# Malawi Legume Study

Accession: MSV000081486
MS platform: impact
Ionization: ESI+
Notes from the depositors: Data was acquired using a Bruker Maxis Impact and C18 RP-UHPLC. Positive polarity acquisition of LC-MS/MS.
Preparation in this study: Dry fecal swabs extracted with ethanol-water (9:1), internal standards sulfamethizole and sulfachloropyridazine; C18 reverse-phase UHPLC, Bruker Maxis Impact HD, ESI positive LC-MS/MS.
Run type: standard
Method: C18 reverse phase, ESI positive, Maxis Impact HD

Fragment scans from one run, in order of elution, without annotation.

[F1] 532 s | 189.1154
87.0185=7
87.9761=7
92.0496=8
104.0094=14
113.1371=14
119.9746=6
121.9692=9
123.0648=6
124.9355=9
125.0683=6
129.8994=7
139.9815=7
146.9597=6
147.0203=9
147.0516=8
148.0888=15
164.9727=9
171.0631=7
172.0854=7
174.1892=12
178.0093=7
187.2232=10
189.1117=100

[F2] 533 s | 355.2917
82.9445=28
83.0854=44
90.9768=100
101.0600=34
107.0782=31
123.0432=41
137.0516=34
162.0672=34
177.0913=31
205.8865=31
218.9172=30
220.9724=36
229.1018=45
235.0928=30
246.1125=31
247.0590=50
296.1486=36
297.1448=36
315.1655=31
318.8914=47
321.2071=31
321.2387=42
331.9161=38
334.3910=36
353.1122=41
353.1755=70
353.2653=73
353.3078=45

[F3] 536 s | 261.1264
80.9478=6
84.0380=5
87.8699=7
90.9755=5
108.0557=5
123.0450=6
124.0871=7
129.0540=5
133.9780=4
135.0007=4
151.0583=5
158.9671=6
160.0840=10
164.1108=5
173.1083=5
178.1219=4
186.1221=6
202.1097=4
205.1024=7
221.1609=3
261.1295=100

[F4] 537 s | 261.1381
80.9496=26
90.9776=100
116.9124=35
116.9727=19
121.0828=29
123.9401=24
126.0313=38
134.9883=16
136.0088=25
152.1248=26
161.0764=25
162.1001=28
162.1264=24
176.1214=22
179.0998=32
181.0921=18
192.1142=16
201.9097=20
204.1131=20
215.1159=22
230.1061=31
251.9120=36

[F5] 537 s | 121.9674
80.9394=1
83.0617=1
121.9659=100

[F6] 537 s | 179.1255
110.0668=9
119.0470=17
120.0809=6
121.0748=5
136.0849=6
138.0562=11
138.1099=9
161.1272=8
162.0869=7
162.1066=9
164.0852=7
179.1263=100

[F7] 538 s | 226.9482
90.9773=100
109.0640=5
132.0706=5
146.9854=6
152.1483=7
158.9639=26
160.0855=4
161.9739=3
163.9634=7
167.1171=4
167.9713=4
169.0364=3
173.0928=3
179.9815=4
187.0668=5
187.1001=6
203.9806=4
209.1190=5
210.1070=6
220.1065=3
226.9484=7

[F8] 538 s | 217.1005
80.9469=17
82.9462=7
84.0821=5
90.9789=10
95.0371=4
128.0455=4
133.0753=5
134.0776=5
160.0861=4
174.1044=6
175.1166=4
177.0809=4
177.1066=9
190.1050=4
199.1264=3
217.1034=100

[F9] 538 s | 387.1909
82.9442=9
118.0848=9
120.9859=10
122.0723=10
123.0426=12
147.9904=8
175.0965=10
180.1098=9
184.8930=15
190.0169=11
192.0716=9
205.9137=9
237.1065=7
253.9182=10
255.1148=15
282.2792=8
284.9167=12
318.9856=7
320.8587=8
341.2023=16
342.1847=10
369.7857=9
372.2300=7
384.7085=12
385.1873=7
385.2484=33
385.2937=79
387.1960=100

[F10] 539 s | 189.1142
87.0191=5
87.9759=8
104.0035=7
104.0389=6
105.0045=7
116.9734=6
119.9740=4
122.0193=9
135.0953=5
136.9549=9
146.0488=6
148.0894=20
148.1174=12
149.0560=5
163.9653=7
163.9881=6
164.9667=7
165.9624=6
172.0899=8
174.0950=7
187.0645=7
189.1137=100

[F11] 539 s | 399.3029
89.0611=30
105.0022=24
123.0337=30
132.9893=36
135.0443=24
137.0544=46
138.1046=34
144.0726=46
152.9720=66
155.0095=27
163.0751=51
213.0058=57
215.1485=31
226.9208=34
229.9376=27
233.0187=27
233.0768=36
259.1361=25
261.0770=36
265.1388=34
270.8462=25
272.9748=27
296.3319=31
328.2001=34
337.9885=28
357.1541=30
378.0043=76
397.2977=100

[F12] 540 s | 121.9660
80.9387=2
95.0581=1
98.9491=1
100.9531=1
103.9527=1
108.9456=1
119.0138=1
121.9659=100

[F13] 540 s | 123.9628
83.0608=11
107.0604=6
123.9640=100

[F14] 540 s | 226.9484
79.0560=7
90.9762=100
117.9794=7
119.9756=6
124.0469=5
147.0811=5
158.9642=51
161.0417=4
161.9703=5
163.9627=5
173.0778=7
179.9433=8
179.9764=4
181.9774=4
186.9915=7
187.1027=5
188.0969=5
198.1095=8
200.1023=4
201.1025=7
204.0084=7
204.9985=7
206.9889=5
209.1193=6
212.1115=8
224.0548=6

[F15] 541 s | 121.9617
82.0682=1
90.0471=1
103.9574=1
121.9655=100

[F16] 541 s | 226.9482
80.9508=5
90.9768=100
116.9713=6
119.9777=6
143.9525=4
145.0815=5
149.0722=4
158.9630=58
161.9653=7
169.0353=7
179.9752=5
187.1066=4
188.0806=3
206.0280=5
211.0555=4
211.0994=3
226.9502=8

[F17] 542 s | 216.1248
80.9474=98
90.9762=100
108.0818=12
133.0612=23
135.0703=16
135.0920=20
145.0761=26
147.0383=16
149.0838=24
160.0759=17
175.1169=25
189.1184=15
198.1546=14
200.1037=28
202.9097=31
214.0997=13
216.1225=98

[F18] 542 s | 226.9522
90.9761=100
91.9791=3
106.0337=3
143.0588=5
144.9647=4
145.0797=5
149.9583=3
158.9572=18
161.0207=5
161.9657=4
164.9666=5
167.1311=5
181.9810=3
184.9616=5
187.1006=4
200.0935=3
204.0161=5
206.0300=3

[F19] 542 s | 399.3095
90.9753=4
123.9644=2
135.0049=3
145.0461=3
158.9593=3
168.0375=3
183.1440=3
185.8863=4
209.1173=2
226.9537=2
231.0929=3
243.9457=2
254.0215=2
271.1116=2
274.1347=3
283.9711=2
284.8135=2
295.1838=2
332.1088=2
338.1101=5
339.0805=2
358.0021=3
379.3131=2
381.3162=2
393.8885=2
397.1934=2
397.2919=7
399.3078=100

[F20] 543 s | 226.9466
90.9759=100
92.9753=4
101.0709=6
108.9880=6
114.9607=10
116.9497=6
117.9748=9
119.9682=5
129.9700=4
135.0020=6
135.9909=4
143.0567=5
158.9660=62
184.9870=9

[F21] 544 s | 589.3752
107.9674=2
216.9229=2
331.2581=2
337.1014=4
585.9711=2
586.0449=2
587.5500=100
589.3795=11

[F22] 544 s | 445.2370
85.1039=6
90.9741=5
158.9627=4
175.9401=4
177.0236=5
184.9835=6
185.8863=5
195.9733=6
216.9260=4
217.0470=4
226.9560=6
231.1475=4
233.0887=5
259.0342=4
263.9511=4
279.0491=4
295.1525=4
299.1468=5
315.0933=12
320.2083=5
359.9736=5
389.1661=6
399.2349=10
442.4011=4
443.0898=4
443.2984=12
443.3393=73
445.2374=100

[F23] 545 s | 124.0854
83.0619=3
84.0555=1
124.0868=100

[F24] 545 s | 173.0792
112.0846=11
114.0882=7
132.0676=9
133.0740=8
148.9377=8
157.0915=8
173.0772=100

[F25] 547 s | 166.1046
82.0266=2
83.0604=9
84.0487=2
85.0499=3
109.0785=3
124.0610=4
124.0871=100
125.0448=3
125.0826=22
126.0844=4
137.1100=2
148.0859=11
149.0817=10
150.0683=2
151.0145=2

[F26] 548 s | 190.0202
87.9779=100
104.0106=52
107.0639=42
123.9664=12
124.0808=14
131.9654=17
137.1069=14
148.0076=12
148.0850=50
150.0985=16
162.0802=20
162.1103=20
164.1196=20
165.0636=11
172.0874=54
174.0703=19
174.1035=18
186.9992=14

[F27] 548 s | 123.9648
83.0598=10
123.9641=100

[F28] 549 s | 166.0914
84.0442=6
107.0616=5
123.0887=5
124.0866=100
125.0825=14
127.0925=2
148.0862=8
149.0819=8

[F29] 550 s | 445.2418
90.9777=8
132.9789=2
147.0131=4
158.9648=2
172.0164=4
179.0642=3
183.0627=3
184.8907=3
184.9662=2
206.8921=3
208.8664=2
216.9312=4
226.9503=6
227.9711=4
238.1011=3
239.1140=2
242.9397=3
264.9533=4
275.1274=3
313.1511=3
315.0945=3
324.9977=4
337.1021=3
390.1634=3
399.2235=3
443.2282=4
443.3345=31
445.2359=100

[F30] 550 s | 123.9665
83.0609=14
123.9639=100

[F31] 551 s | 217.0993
80.9479=100
82.9460=11
87.9780=14
90.9761=68
122.0717=9
132.0547=13
134.0717=14
134.9368=10
135.0651=21
148.0853=15
149.0859=13
150.9295=11
158.9618=9
159.0564=9
172.0831=8
172.1103=9
172.1311=11
173.9900=9
175.1216=14
176.1166=11
179.0434=11
181.0817=14
186.0678=9
186.1003=15
201.1185=13
201.2292=16

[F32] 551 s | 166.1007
83.0617=5
84.0435=3
84.0828=2
85.0791=2
95.0643=2
97.0727=2
108.0821=2
109.0874=1
121.0873=3
123.1109=3
124.0461=1
124.0865=68
125.0706=16
126.0823=2
137.1028=2
141.0476=2
148.0619=3
148.0882=11
149.0842=6
150.0678=2
151.0234=2
166.0970=100

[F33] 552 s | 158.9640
90.9763=100
102.0596=8
119.0645=8

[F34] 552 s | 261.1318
90.9740=11
126.0250=2
132.9655=4
135.0793=3
148.0785=3
150.0989=4
176.0895=5
203.0485=5
206.1087=4
207.0706=3
215.9884=4
222.1046=2
240.0096=2
246.0960=2
259.1111=2
261.1287=100

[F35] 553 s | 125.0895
83.0610=100
84.0457=58

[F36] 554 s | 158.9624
90.9761=100
99.0930=6
113.1102=7
117.0577=6
117.1008=5
121.9681=17
135.9786=6
143.0714=5
146.0820=6

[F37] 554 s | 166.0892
83.0612=4
84.0460=4
107.0579=3
123.0917=3
124.0869=100
125.0775=10
125.1102=2
148.0898=8
149.0867=4

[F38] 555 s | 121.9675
82.0659=1
95.9268=1
113.1143=1
121.9656=100

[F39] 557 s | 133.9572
86.0960=5
93.0392=3
107.0531=4
117.0442=4
122.9706=21
123.9315=5
123.9634=100
131.9544=3

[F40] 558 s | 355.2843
80.9465=4
82.9445=2
83.0060=4
90.9780=9
101.0596=3
103.0607=3
103.0776=2
129.0661=2
129.9890=3
177.1633=2
192.1999=3
216.9686=3
218.9213=3
219.0190=2
227.7458=3
230.1357=3
272.0523=2
283.1139=2
289.1293=2
298.1399=2
299.1035=2
313.1569=2
321.1020=3
353.0088=2
353.1905=4
353.2470=2
353.2910=2
355.2822=100

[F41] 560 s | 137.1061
84.0578=11
132.1318=8
137.1067=100

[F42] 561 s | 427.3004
87.9786=7
89.0635=9
90.9782=18
102.0660=6
137.0589=12
158.9614=14
168.0084=6
173.0764=8
214.1068=7
226.9260=7
226.9488=25
228.2326=6
231.0604=7
256.2706=6
260.8638=7
266.1364=6
291.7632=6
292.9637=6
295.1579=7
337.1564=6
379.9134=6
411.2442=9
424.3503=8
425.2010=17
425.2504=10
425.2906=6
425.3458=8
427.3027=100

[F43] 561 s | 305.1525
90.9764=5
91.0584=5
104.0087=4
107.0748=8
124.0844=4
147.0157=3
149.0935=4
158.9630=4
168.0384=4
170.0244=3
190.0184=3
201.1037=5
219.0867=5
221.1047=4
223.1672=3
226.1340=3
227.1051=4
239.0300=5
241.0428=3
243.1617=4
247.1151=5
275.1075=3
280.0549=4
284.0502=5
298.9445=4
303.0992=3
303.1471=10
305.1566=100

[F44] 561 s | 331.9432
90.9728=7
115.0559=6
128.8670=8
132.9871=6
149.0586=100
162.9051=6
181.0060=6
184.8956=8
187.0997=5
189.1123=5
191.1327=5
191.9980=7
202.0199=5
203.0622=5
207.1165=16
231.2090=6
238.1262=6
240.2748=6
248.0461=7
263.9514=6
283.1501=5
290.1108=6
292.0624=8
316.1761=8
329.1459=6
330.1561=20
330.2041=7
330.3449=6

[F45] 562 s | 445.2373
87.9761=3
101.0708=2
156.9879=3
174.0996=3
184.2030=3
191.0169=3
226.9505=4
227.0437=4
263.9668=4
264.9630=3
298.9887=3
304.1328=3
313.1599=3
315.0958=6
327.0244=3
331.9359=4
340.0921=4
343.1627=3
370.2037=3
371.1522=3
384.0015=3
389.1792=4
400.2431=3
402.2332=3
443.2322=7
443.2934=6
443.3334=49
445.2375=100

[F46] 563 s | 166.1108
83.0604=6
84.0420=3
84.0655=3
85.0432=2
107.0595=6
108.9958=2
121.0773=3
124.0866=100
125.0490=3
125.0827=24
125.1050=3
127.0521=3
133.0356=4
148.0870=22
149.0820=9

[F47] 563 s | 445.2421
87.9803=4
90.9753=4
100.1132=4
170.0901=4
179.0681=6
190.0021=4
190.0179=3
190.8983=4
192.0772=4
195.9713=8
216.9245=4
226.9517=5
241.9014=4
242.9279=4
315.0973=6
316.1114=3
331.9521=9
333.1093=6
337.1146=4
341.1913=4
343.1672=4
389.1742=10
399.2277=5
404.1046=4
443.2242=5
443.2677=7
443.3336=55
445.2374=100

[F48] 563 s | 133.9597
91.0580=7
108.0728=4
122.9669=19
123.9641=100
124.9678=5
133.9585=10

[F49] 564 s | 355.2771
83.0879=3
103.0104=4
103.0787=3
119.0465=3
122.0665=3
134.9964=4
150.9329=3
158.9676=6
177.0063=3
183.1413=3
184.8790=3
186.9490=3
190.0195=5
210.0842=4
216.9232=3
217.0835=6
226.9396=3
244.1420=2
253.9373=4
265.1458=3
295.1598=2
297.1107=3
312.1787=2
339.1198=3
340.2562=3
353.1928=5
353.2628=12
355.2821=100

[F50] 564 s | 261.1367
90.9485=70
90.9770=87
126.0309=100
134.9568=59
135.0003=52
136.0859=46
161.0917=52
173.9894=67
175.0927=50
177.0754=78
229.1370=50
233.1017=54
238.8736=41
244.0907=37
244.1144=43
244.1982=46

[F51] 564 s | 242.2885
87.9786=5
90.9768=15
112.0809=9
121.0408=6
129.1044=10
135.0580=9
146.0623=10
160.1131=8
162.0995=10
169.0771=7
173.9866=6
174.0231=6
175.0272=8
175.9498=5
183.0949=5
184.8861=6
184.9852=6
187.0890=7
195.9686=12
201.1162=8
216.1508=6
218.0328=11
224.0784=5
224.8789=5
226.1206=10
226.1815=10
242.2849=100
